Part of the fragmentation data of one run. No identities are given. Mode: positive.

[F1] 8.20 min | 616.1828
616.1754;100
558.1703;14
557.1596;42
548.0685;11
541.0651;11
527.9659;13
465.3973;11
455.9914;13
419.0957;13
412.1214;12
341.2087;11
340.8596;15
340.1251;11
146.0151;12

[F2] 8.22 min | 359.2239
359.2186;100
357.2797;19
357.1996;10
317.0159;5
253.1132;5
201.1626;4
175.1461;4
163.1409;4
161.1295;10
151.1112;5
145.0979;6
121.1145;4
107.0863;4
105.0674;4

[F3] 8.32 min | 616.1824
616.1754;100
614.1756;13
570.1661;6
559.1685;9
558.1635;22
557.1631;46
556.1721;6
555.1675;7
528.0302;7
498.1500;7
481.5538;5
327.2529;5
221.1223;6
183.0910;6

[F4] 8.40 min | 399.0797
399.0746;100
389.0974;15
371.0783;18
368.9928;12
358.1667;13
338.1169;13
337.0771;12
285.0629;14
249.0435;13
197.0111;23
178.9991;25
160.9936;18
149.0575;48
105.0312;18

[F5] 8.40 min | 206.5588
205.0255;14
198.0147;12
197.0131;30
180.0022;12
179.0845;12
179.0013;84
177.0318;12
176.1009;13
163.9858;12
160.9888;100
147.9768;19
145.0668;14
117.0026;12
105.0336;68

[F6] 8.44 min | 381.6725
373.1638;67
370.0448;70
353.6500;68
343.1305;100
342.0107;75
340.1068;66
331.2153;99
257.2652;71
245.2408;72
238.2586;80
192.9621;72
160.9900;70
149.0595;68
130.0611;69

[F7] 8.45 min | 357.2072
357.2053;100
315.1949;10
302.8517;11
301.2123;11
296.0297;10
276.0992;10
223.9485;9
218.9848;10
216.1199;10
179.0020;14
150.0564;10
149.0595;28
130.0633;9
107.9675;11

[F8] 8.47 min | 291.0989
288.0277;24
285.0060;27
275.9374;25
260.1142;31
259.1170;23
257.1147;24
248.1010;30
213.0486;100
212.0435;26
180.0688;27
175.9004;30
159.1144;23
147.1091;23
137.1387;23

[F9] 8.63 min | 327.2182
327.2137;100
309.1460;10
301.9175;9
301.0121;9
297.8783;9
285.2780;10
285.1773;10
285.0362;12
268.9145;10
267.2611;10
262.9277;11
228.1346;13
215.9796;9
211.1778;10

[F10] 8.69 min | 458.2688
458.2630;100
455.7624;5
437.1476;6
431.1943;8
416.2222;21
415.2198;60
397.2065;10
385.2473;5
373.1256;6
311.1649;7
306.6841;6
218.1171;5
176.9898;13
145.9991;6

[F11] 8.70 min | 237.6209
196.1141;19
195.9441;18
191.9669;17
184.1104;17
182.9807;18
180.0981;18
176.9630;19
172.9487;38
154.9416;27
146.0201;19
136.9315;100
118.9217;64
107.0823;19
99.0465;20

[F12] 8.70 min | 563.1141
563.1084;100
561.3287;17
560.7301;10
560.3720;11
524.5789;10
511.0925;12
485.5101;11
483.8496;11
481.2484;10
475.2554;12
447.1026;12
341.0473;10
135.0029;10
106.0715;10

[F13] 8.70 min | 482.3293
480.2471;54
428.2143;31
418.0212;35
412.4976;31
311.2737;33
302.9628;31
226.0163;42
211.0217;35
193.9629;31
184.0743;100
175.1331;32
167.9800;58
163.0114;31
125.0023;49

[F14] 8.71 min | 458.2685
458.2638;100
440.8963;15
416.2249;21
415.2193;79
410.2090;16
398.2245;17
355.2164;15
304.2597;15
274.1124;14
262.1177;13
220.0317;16
178.9888;13
176.9935;33
120.9653;25

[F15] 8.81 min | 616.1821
616.1760;100
614.1682;24
605.6685;12
586.2550;14
568.8463;15
558.1702;19
557.1622;60
513.0742;16
498.1692;23
413.9582;14
375.3433;14
359.2526;16
347.9771;12
311.2668;13

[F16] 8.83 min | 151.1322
151.1299;14
136.1055;9
135.1041;100
134.0953;39
121.0843;3
120.0795;8
106.0692;2
95.0743;2

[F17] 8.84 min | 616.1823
614.1689;38
558.1621;17
557.1623;100
556.4779;18
556.1822;17
551.9427;20
540.9220;18
531.1355;17
501.1441;18
498.1455;36
281.1319;18
237.9993;21
188.0931;20
101.0591;18

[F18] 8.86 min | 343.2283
343.2235;100
341.2061;32
323.2296;11
322.0070;11
309.3805;11
287.1939;12
264.2677;17
251.1478;10
230.1138;10
178.0156;10
174.0260;11
152.9765;11
126.0905;12
111.1169;12

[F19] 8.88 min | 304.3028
304.2990;100
295.1709;7
231.0657;7
213.2361;7
181.1573;7
164.9431;6
163.9758;7
154.0244;7
136.0640;7
105.0694;7
104.0641;7
101.9513;7
93.0688;7
91.0533;7

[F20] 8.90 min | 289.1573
287.1964;25
261.2258;31
250.0325;21
243.2070;25
233.0907;100
220.9309;18
214.9280;20
204.0309;17
203.1406;18
194.9730;19
189.0195;22
184.0752;37
162.1359;23
119.0884;18

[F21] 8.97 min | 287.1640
287.1619;100
285.2737;16
285.2163;13
268.1482;12
267.7409;14
246.1238;13
243.2039;19
240.0980;27
216.1464;12
184.0729;14
145.1004;12
136.9360;15
135.9225;13
105.0715;14

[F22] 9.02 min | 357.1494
357.1469;100
355.1923;25
349.0062;16
341.0658;14
329.6552;16
319.8752;16
315.8622;14
315.1821;16
308.1112;15
275.1511;14
219.1765;15
216.0440;15
144.1384;19
135.1139;13

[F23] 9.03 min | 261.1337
261.1299;100
259.2080;14
249.7652;11
243.1915;13
239.1244;13
232.1410;12
222.1802;11
219.1310;14
217.0134;12
207.9684;12
189.0223;11
173.0979;12
151.1164;12
143.0437;15

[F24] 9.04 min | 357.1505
355.2869;95
355.1864;100
343.0534;71
341.2312;74
332.2003;73
315.0280;76
305.0726;94
300.0291;72
275.2004;72
184.0726;81
169.1461;79
159.9665;72
159.0115;74
105.0705;71

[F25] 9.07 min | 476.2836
458.2640;24
435.2366;28
434.2273;27
433.2349;97
430.1815;23
428.1723;62
424.1791;34
423.1731;67
405.1649;100
393.1605;23
387.1460;31
369.1368;37
351.1298;45
313.2726;71

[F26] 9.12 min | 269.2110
269.2094;100
258.0256;8
241.0115;11
200.0494;9
192.9578;9
189.9181;10
174.0996;11
172.9461;8
169.0959;10
167.0843;12
154.9390;11
141.0702;10
136.9299;15
118.9235;8

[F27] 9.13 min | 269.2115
226.1300;53
219.1147;53
214.9884;49
187.9895;64
184.0713;100
184.0053;59
180.9565;73
167.0432;52
162.9505;55
158.0392;56
154.9397;81
143.0866;62
135.0029;51
104.1054;90

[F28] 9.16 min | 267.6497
259.1522;29
248.9575;32
245.1070;31
240.0269;35
197.1327;29
185.0811;45
184.0718;100
180.9548;75
169.0425;36
162.9482;48
158.0399;59
149.0343;48
136.9283;46
104.1063;39

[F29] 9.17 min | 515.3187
515.3148;37
496.9873;7
478.3277;9
460.2433;10
459.2479;100
341.2127;8
313.2729;34
277.1553;9
203.0471;7
184.0714;9
162.9462;7
146.9807;28
109.1003;7
104.1059;25

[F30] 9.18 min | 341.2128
341.2089;100
323.1867;10
301.1745;10
290.1289;11
277.1516;10
266.0957;11
249.1459;11
212.0434;10
206.0442;13
163.9937;10
158.0967;11
156.9926;10
105.0307;18
104.1047;11

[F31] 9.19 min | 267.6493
228.1707;57
227.1047;65
225.0460;92
222.1327;57
217.1101;57
215.0535;69
206.9736;57
184.0717;57
169.1007;55
167.0997;63
162.9479;100
158.0392;57
139.9851;57
139.0329;64

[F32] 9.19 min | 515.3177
474.1274;19
462.0076;23
460.2502;26
459.2470;100
443.2604;20
406.9224;19
365.0393;18
323.9348;18
313.2710;31
268.0602;21
227.1827;18
162.9464;20
146.9817;52
104.1072;61

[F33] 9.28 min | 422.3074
377.9966;93
371.1790;94
366.1389;81
353.1952;81
340.3235;79
317.8990;97
295.0341;90
293.8867;82
277.9376;87
228.9830;94
179.9859;82
119.0884;97
118.9256;100
106.0694;100

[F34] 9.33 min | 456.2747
453.7575;100
441.1761;65
437.7593;71
435.2089;62
418.2123;63
415.1371;64
405.2019;64
379.2474;70
373.0871;60
371.7467;78
371.1023;73
319.2239;60
295.8962;60
120.9635;60

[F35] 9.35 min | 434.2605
434.2560;100
432.1845;10
431.7465;10
426.3300;7
420.2840;11
416.2569;7
415.1818;9
285.2478;7
284.2927;14
266.2828;20
243.0579;7
232.9846;9
155.0125;12
154.9432;10

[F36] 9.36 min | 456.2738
456.2691;100
451.2117;35
435.7549;31
433.1989;24
417.2336;49
346.1046;22
337.6597;22
284.2915;32
210.9693;31
177.0043;26
176.9870;24
154.9380;24
136.9292;26
109.1017;22

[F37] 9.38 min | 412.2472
412.2413;100
410.7332;10
410.2453;13
390.7393;12
389.1438;13
388.2963;11
387.1872;10
378.4496;14
346.4121;12
310.0951;13
288.1560;15
259.0881;11
187.1064;11
120.0395;13

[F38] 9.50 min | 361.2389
359.1731;66
350.7966;76
338.9189;76
323.9885;74
323.1973;74
321.1862;91
319.2239;72
318.1794;74
306.0186;100
290.0305;82
281.1088;76
221.9132;64
209.0603;64
101.9513;64

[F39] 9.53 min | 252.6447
232.1197;6
228.9728;7
216.9840;7
210.9658;9
172.9522;13
165.9594;6
158.9336;6
154.9406;42
140.9256;9
136.9303;100
118.9202;50
115.0767;6
110.9751;7
109.0996;6

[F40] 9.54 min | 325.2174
325.2131;100
323.1989;10
301.1917;10
300.8983;9
279.0303;11
275.8579;8
275.1147;8
240.0947;9
221.0898;9
207.0309;8
205.9099;9
154.9358;8
136.9329;13
118.9169;9

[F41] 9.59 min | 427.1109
399.1117;68
386.0171;55
381.1019;70
362.3218;52
353.6539;57
305.0699;52
281.1152;52
260.0756;58
246.1081;61
242.0661;53
178.9990;100
163.0729;84
160.9913;90
105.0351;95

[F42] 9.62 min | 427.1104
409.2741;52
372.2456;67
370.2325;53
369.0540;48
365.1304;46
237.0399;50
215.0230;48
210.9667;56
198.9614;51
197.0146;66
166.0885;51
163.0692;56
160.9930;54
105.0353;100

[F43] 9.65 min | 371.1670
371.1619;100
369.1516;15
358.6830;11
351.6843;12
349.0110;11
338.9934;25
334.1400;12
329.1963;10
327.9950;12
318.2220;12
289.9967;10
274.0001;11
205.1909;11
142.0125;11

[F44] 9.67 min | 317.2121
317.2086;100
305.1364;7
301.2053;8
297.1814;8
284.1733;8
282.7124;8
241.1103;9
232.1196;7
217.1188;8
196.9677;8
186.0081;7
136.9942;7
130.0634;8
118.9191;8

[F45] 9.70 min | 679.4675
679.4593;100
676.4216;8
545.4724;8
515.5429;8
452.2640;7
381.0965;9
372.8490;7
366.2572;8
365.1336;31
339.1882;22
337.1006;11
333.1768;8
222.8600;8
163.0750;7

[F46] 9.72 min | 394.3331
392.3140;100
380.2715;64
371.2596;63
349.0107;45
338.9887;62
309.2011;46
304.1210;53
267.0642;51
250.9493;50
242.1840;47
207.9197;44
178.9995;50
155.9869;61
145.0190;56

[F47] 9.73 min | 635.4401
635.4322;100
632.6807;7
594.0776;9
581.6334;7
577.6757;8
541.8808;7
493.2278;7
417.9399;7
394.3275;7
367.1414;7
366.1405;14
365.1341;47
347.8658;8
285.1707;6

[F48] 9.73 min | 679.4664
679.4593;84
612.6729;12
512.7947;12
508.2737;11
366.1375;26
365.2715;16
365.1365;100
359.1772;11
341.2065;25
340.2430;12
338.1062;14
337.1674;14
337.1043;27
179.0048;14

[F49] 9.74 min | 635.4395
632.1548;17
631.7446;16
604.0433;16
594.6207;19
535.8333;17
484.0158;23
468.8171;16
389.1790;21
366.1451;26
365.1333;100
342.2244;17
341.2079;24
334.8425;17
281.0919;16

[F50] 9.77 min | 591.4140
589.3817;100
502.8075;59
488.8971;58
481.8993;56
440.3283;61
400.1822;63
375.2971;59
375.1852;61
366.1338;59
324.2180;60
299.9843;68
278.1369;56
277.0990;62
272.1684;57

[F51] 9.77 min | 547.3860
547.3786;100
475.2122;5
469.1104;4
461.2298;4
426.2974;6
417.1794;5
408.9243;4
402.9259;5
371.1486;4
296.1395;5
184.0704;9
171.9426;5
144.0834;6
140.8907;5

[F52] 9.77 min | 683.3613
620.4956;3
480.0356;5
472.4180;3
372.6800;3
371.1653;5
367.1355;5
366.1357;9
365.1359;65
342.2102;16
341.2076;100
273.0194;3
256.1335;3
206.1243;3
163.0725;3

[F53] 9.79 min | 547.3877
547.3818;100
545.3915;6
512.1193;7
487.1476;7
476.2021;6
404.1015;9
401.4933;9
383.1529;6
377.8655;6
330.1615;6
308.6846;8
274.0334;7
271.2369;6
184.0738;16

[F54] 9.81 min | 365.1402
365.1371;100
343.2216;3
339.1134;4
336.1806;3
327.2234;13
326.2191;4
325.2058;6
322.9651;3
318.1194;4
305.2466;3
284.6904;3
209.9708;3
201.8607;3
105.0349;3

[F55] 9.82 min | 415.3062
415.3011;100
371.1564;8
369.1654;12
351.1489;11
345.1837;8
337.2034;7
319.2003;7
303.0703;8
289.9359;8
264.2681;8
231.0326;8
154.9425;8
136.9192;8
135.1140;8

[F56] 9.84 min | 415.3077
413.4766;82
413.2823;65
375.4359;90
368.0229;66
361.1639;80
359.2451;64
319.2278;64
292.0033;65
228.7815;71
173.1294;73
172.9383;100
150.1249;70
135.1232;75
128.9831;77

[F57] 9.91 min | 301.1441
301.1407;100
285.2265;13
283.2084;10
278.1403;6
258.2496;6
249.9761;7
240.1349;7
215.1704;7
202.1379;7
195.0593;6
191.1021;6
163.0691;7
147.0826;7
123.1116;6

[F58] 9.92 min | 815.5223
815.5107;100
813.6777;16
724.7932;13
703.2932;13
619.2521;13
616.1903;13
592.5070;13
466.2785;13
402.8581;13
385.1769;17
340.1587;13
288.9472;14
245.1009;14
184.0730;92

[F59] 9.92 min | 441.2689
441.2625;100
438.7679;22
420.3296;20
400.7358;16
398.1584;15
371.4324;16
367.7328;16
320.2495;16
275.1507;25
261.2100;15
259.1138;15
257.1440;32
221.1639;16
131.0891;14

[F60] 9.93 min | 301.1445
283.2013;32
269.7410;34
259.1106;31
257.1428;100
245.0794;33
240.1392;40
239.1324;31
238.1714;39
212.0813;32
147.1215;37
139.1152;32
131.9724;34
123.1135;31
105.0716;34

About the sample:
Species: Fusobacterium periodonticum
Instrument: maXis
Sample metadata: material: biofilm extract
Data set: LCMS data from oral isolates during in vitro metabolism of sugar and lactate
